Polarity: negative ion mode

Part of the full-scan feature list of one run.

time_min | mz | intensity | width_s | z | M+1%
17.49 | 220.814 | 1.8e1 | 4 | - | -
17.50 | 915.636 | 3.3e1 | 9 | - | -
17.50 | 195.808 | 1.5e1 | 4 | - | -
17.50 | 887.675 | 1.2e1 | 4 | - | -
17.50 | 1002.248 | 9.1e0 | 3 | - | -
17.50 | 742.494 | 8.1e0 | 4 | - | -
17.51 | 216.850 | 2.1e1 | 4 | - | -
17.51 | 138.892 | 9.1e0 | 6 | - | -
17.51 | 457.297 | 5.1e0 | 5 | - | -
17.52 | 120.897 | 1.5e1 | 5 | - | -
17.52 | 219.814 | 1.2e1 | 3 | - | -
17.52 | 198.868 | 8.1e0 | 5 | - | -
17.53 | 573.156 | 1.1e1 | 7 | - | -
17.53 | 1119.823 | 1.0e1 | 5 | - | -
17.54 | 925.205 | 3.0e1 | 6 | - | -
17.54 | 150.884 | 1.7e1 | 5 | - | -
17.54 | 119.906 | 4.1e0 | 4 | - | -
17.55 | 653.491 | 1.9e1 | 8 | - | -
17.55 | 132.992 | 8.1e0 | 10 | - | -
17.56 | 695.524 | 3.7e1 | 12 | - | -
17.56 | 699.478 | 2.9e1 | 5 | - | -
17.56 | 201.854 | 2.7e1 | 6 | - | -
17.56 | 885.656 | 1.9e1 | 5 | - | -
17.57 | 805.600 | 2.4e1 | 4 | - | -
17.57 | 696.536 | 2.1e1 | 5 | - | -
17.59 | 886.672 | 1.6e1 | 6 | - | -
17.59 | 220.827 | 1.2e1 | 4 | - | -
17.59 | 368.973 | 1.0e1 | 4 | - | -
17.59 | 833.638 | 9.1e0 | 6 | - | -
17.60 | 198.837 | 2.8e1 | 3 | - | -
17.60 | 683.482 | 2.7e1 | 5 | - | -
17.60 | 222.840 | 2.4e1 | 8 | - | -
17.60 | 339.192 | 1.8e1 | 6 | - | -
17.60 | 145.923 | 1.3e1 | 7 | - | -
17.60 | 543.431 | 1.0e1 | 4 | - | -
17.61 | 221.793 | 4.0e1 | 3 | - | -
17.61 | 485.273 | 3.7e1 | 3 | - | -
17.61 | 685.500 | 3.4e1 | 6 | - | -
17.61 | 125.930 | 1.8e1 | 6 | - | -
17.61 | 925.218 | 1.6e1 | 5 | - | -
17.61 | 710.520 | 7.1e0 | 4 | - | -
17.62 | 684.488 | 1.3e1 | 8 | - | -
17.63 | 118.925 | 1.1e1 | 6 | - | -
17.63 | 700.468 | 1.1e1 | 5 | - | -
17.64 | 312.722 | 1.7e1 | 2 | - | -
17.65 | 407.261 | 1.7e1 | 3 | - | -
17.65 | 452.339 | 1.7e1 | 4 | - | -
17.65 | 954.652 | 5.1e0 | 4 | - | -
17.66 | 885.648 | 1.6e1 | 6 | - | -
17.66 | 692.512 | 1.5e1 | 8 | - | -
17.66 | 160.912 | 8.1e0 | 7 | - | -
17.66 | 947.215 | 7.1e0 | 5 | - | -
17.67 | 125.928 | 2.1e1 | 10 | - | -
17.67 | 150.889 | 1.7e1 | 2 | - | -
17.67 | 1119.809 | 7.1e0 | 4 | - | -
17.67 | 529.415 | 2.7e1 | 4 | - | -
17.67 | 198.857 | 1.5e1 | 4 | - | -
17.67 | 711.531 | 1.3e1 | 4 | - | -
17.68 | 473.253 | 1.8e1 | 4 | - | -
17.68 | 700.481 | 1.6e1 | 6 | - | -
17.69 | 481.326 | 3.4e1 | 9 | - | -
17.70 | 724.565 | 1.4e1 | 8 | - | -
17.70 | 714.178 | 1.1e1 | 4 | - | -
17.70 | 653.502 | 9.1e0 | 5 | - | -
17.71 | 719.458 | 3.0e1 | 5 | - | -
17.71 | 723.550 | 1.7e1 | 5 | - | -
17.71 | 368.964 | 1.4e1 | 4 | - | -
17.71 | 118.920 | 1.2e1 | 5 | - | -
17.72 | 263.162 | 2.5e1 | 8 | - | -
17.72 | 339.195 | 1.9e1 | 4 | - | -
17.72 | 806.631 | 1.8e1 | 4 | - | -
17.72 | 789.185 | 9.1e0 | 5 | - | -
17.72 | 691.531 | 2.8e1 | 5 | - | -
17.72 | 902.637 | 1.3e1 | 6 | - | -
17.72 | 182.988 | 1.2e1 | 9 | - | -
17.72 | 168.989 | 1.0e1 | 5 | - | -
17.72 | 119.944 | 5.8e0 | 3 | - | -
17.73 | 479.359 | 1.7e1 | 4 | - | -
17.74 | 925.215 | 2.2e1 | 4 | - | -
17.75 | 132.868 | 3.7e1 | 3 | - | -
17.76 | 485.276 | 3.4e1 | 3 | - | -
17.77 | 871.652 | 1.0e1 | 5 | - | -
17.77 | 102.953 | 9.1e0 | 4 | - | -
17.85 | 157.861 | 3.4e1 | 6 | - | -
17.87 | 431.660 | 1.8e1 | 2 | - | -
17.89 | 190.826 | 3.7e1 | 3 | - | -
17.89 | 222.824 | 2.3e1 | 3 | - | -
17.89 | 233.779 | 1.8e1 | 3 | - | -
17.90 | 129.868 | 2.9e1 | 5 | - | -
17.90 | 741.435 | 1.1e1 | 3 | - | -
17.91 | 245.800 | 3.8e1 | 7 | - | -
17.91 | 122.892 | 3.6e1 | 6 | - | -
17.91 | 179.838 | 3.4e1 | 4 | - | -
17.91 | 498.683 | 2.0e1 | 5 | - | -
17.93 | 562.656 | 3.4e1 | 4 | - | -
17.93 | 112.985 | 3.3e1 | 3 | - | -
17.93 | 576.649 | 1.6e1 | 4 | - | -
17.94 | 135.901 | 3.1e1 | 7 | - | -
17.94 | 138.904 | 2.9e1 | 5 | - | -
17.94 | 178.860 | 2.0e1 | 5 | - | -
17.94 | 729.568 | 1.3e1 | 3 | - | -
17.94 | 780.504 | 2.0e1 | 3 | - | -
17.94 | 574.678 | 1.8e1 | 7 | - | -
17.94 | 702.585 | 1.1e1 | 5 | - | -
17.95 | 644.605 | 2.9e1 | 4 | - | -
17.95 | 572.689 | 2.6e1 | 3 | - | -
17.95 | 342.820 | 2.1e1 | 9 | - | -
17.96 | 687.611 | 3.7e1 | 4 | - | -
17.96 | 652.630 | 2.5e1 | 4 | - | -
17.97 | 615.696 | 3.9e1 | 5 | - | -
17.97 | 138.866 | 3.1e1 | 3 | - | -
17.97 | 523.706 | 2.6e1 | 5 | - | -
17.98 | 299.820 | 2.3e1 | 6 | - | -
17.98 | 874.487 | 1.8e1 | 6 | - | -
17.98 | 816.513 | 1.2e1 | 4 | - | -
17.99 | 693.590 | 2.7e1 | 9 | - | -
17.99 | 129.880 | 2.1e1 | 3 | - | -
18.00 | 364.794 | 3.7e1 | 5 | - | -
18.00 | 435.712 | 2.5e1 | 8 | - | -
18.00 | 303.860 | 1.8e1 | 4 | - | -
18.00 | 700.614 | 1.8e1 | 3 | - | -
18.00 | 817.519 | 1.1e1 | 4 | - | -
18.00 | 496.710 | 3.2e1 | 8 | - | -
18.00 | 497.707 | 1.5e1 | 6 | - | -
18.00 | 784.570 | 1.4e1 | 5 | - | -
18.00 | 557.703 | 1.0e1 | 5 | - | -
18.01 | 582.693 | 2.3e1 | 6 | - | -
18.01 | 376.786 | 2.3e1 | 5 | - | -
18.01 | 539.696 | 2.2e1 | 4 | - | -
18.01 | 845.514 | 1.4e1 | 5 | - | -
18.02 | 578.686 | 2.7e1 | 6 | - | -
18.02 | 347.792 | 2.5e1 | 8 | - | -
18.02 | 512.713 | 2.1e1 | 3 | - | -
18.02 | 436.715 | 1.7e1 | 4 | - | -
18.03 | 308.851 | 1.6e1 | 2 | - | -
18.03 | 454.777 | 1.3e1 | 7 | - | -
18.04 | 498.707 | 2.7e1 | 4 | - | -
18.04 | 421.778 | 2.2e1 | 3 | - | -
18.04 | 732.539 | 1.6e1 | 4 | - | -
18.05 | 554.703 | 3.2e1 | 5 | - | -
18.05 | 572.693 | 2.7e1 | 3 | - | -
18.05 | 637.641 | 1.0e1 | 4 | - | -
18.05 | 434.701 | 9.1e0 | 5 | - | -
18.05 | 794.540 | 2.1e1 | 4 | - | -
18.06 | 613.682 | 2.0e1 | 3 | - | -
18.06 | 100.931 | 1.8e1 | 4 | - | -
18.06 | 299.816 | 1.3e1 | 6 | - | -
18.07 | 521.709 | 2.1e1 | 6 | - | -
18.07 | 144.944 | 1.8e1 | 4 | - | -
18.07 | 660.635 | 1.5e1 | 3 | - | -
18.07 | 856.476 | 8.1e0 | 3 | - | -
18.08 | 480.718 | 3.4e1 | 3 | - | -
18.08 | 103.915 | 2.4e1 | 5 | - | -
18.08 | 290.796 | 2.2e1 | 7 | - | -
18.09 | 101.940 | 1.7e1 | 7 | - | -
18.09 | 804.557 | 1.4e1 | 5 | - | -
18.10 | 376.784 | 1.3e1 | 4 | - | -
18.10 | 449.719 | 9.5e0 | 4 | - | -
18.10 | 731.545 | 6.1e0 | 6 | - | -
18.10 | 628.720 | 6.1e0 | 5 | - | -
18.10 | 424.773 | 4.0e1 | 9 | - | -
18.10 | 103.920 | 3.5e1 | 7 | - | -
18.10 | 129.882 | 2.0e1 | 5 | - | -
18.10 | 492.696 | 1.8e1 | 3 | - | -
18.10 | 421.785 | 1.8e1 | 4 | - | -
18.10 | 319.789 | 1.3e1 | 10 | - | -
18.10 | 130.888 | 1.1e1 | 4 | - | -
18.11 | 183.011 | 1.8e1 | 6 | - | -
18.11 | 207.924 | 6.1e0 | 3 | - | -
18.12 | 260.867 | 1.3e1 | 2 | - | -
18.12 | 259.868 | 1.1e1 | 5 | - | -
18.12 | 788.580 | 1.1e1 | 6 | - | -
18.12 | 617.647 | 6.7e0 | 6 | - | -
18.14 | 554.707 | 1.9e1 | 4 | - | -
18.15 | 716.614 | 2.0e1 | 5 | - | -
18.15 | 422.757 | 1.6e1 | 3 | - | -
18.16 | 497.700 | 1.7e1 | 3 | - | -
18.16 | 642.627 | 1.7e1 | 7 | - | -
18.16 | 178.976 | 1.0e1 | 2 | - | -
18.16 | 305.862 | 8.1e0 | 4 | - | -
18.16 | 183.014 | 1.9e1 | 5 | - | -
18.16 | 526.691 | 8.1e0 | 3 | - | -
18.16 | 320.789 | 7.1e0 | 3 | - | -
18.16 | 723.558 | 4.1e0 | 4 | - | -
18.17 | 453.773 | 3.8e1 | 4 | - | -
18.17 | 235.866 | 6.1e0 | 3 | - | -
18.17 | 502.705 | 5.1e0 | 3 | - | -
18.18 | 152.895 | 2.4e1 | 6 | - | -
18.18 | 531.657 | 7.3e0 | 5 | - | -
18.19 | 436.712 | 7.1e0 | 4 | - | -
18.20 | 363.780 | 1.2e1 | 4 | - | -
18.20 | 260.860 | 1.2e1 | 3 | - | -
18.20 | 421.772 | 1.1e1 | 5 | - | -
18.20 | 666.580 | 7.1e0 | 5 | - | -
18.21 | 480.716 | 1.6e1 | 4 | - | -
18.21 | 346.787 | 1.0e1 | 4 | - | -
18.21 | 470.767 | 6.1e0 | 6 | - | -
18.21 | 115.916 | 5.1e0 | 5 | - | -
18.21 | 162.979 | 1.3e1 | 8 | - | -
18.21 | 492.696 | 7.1e0 | 3 | - | -
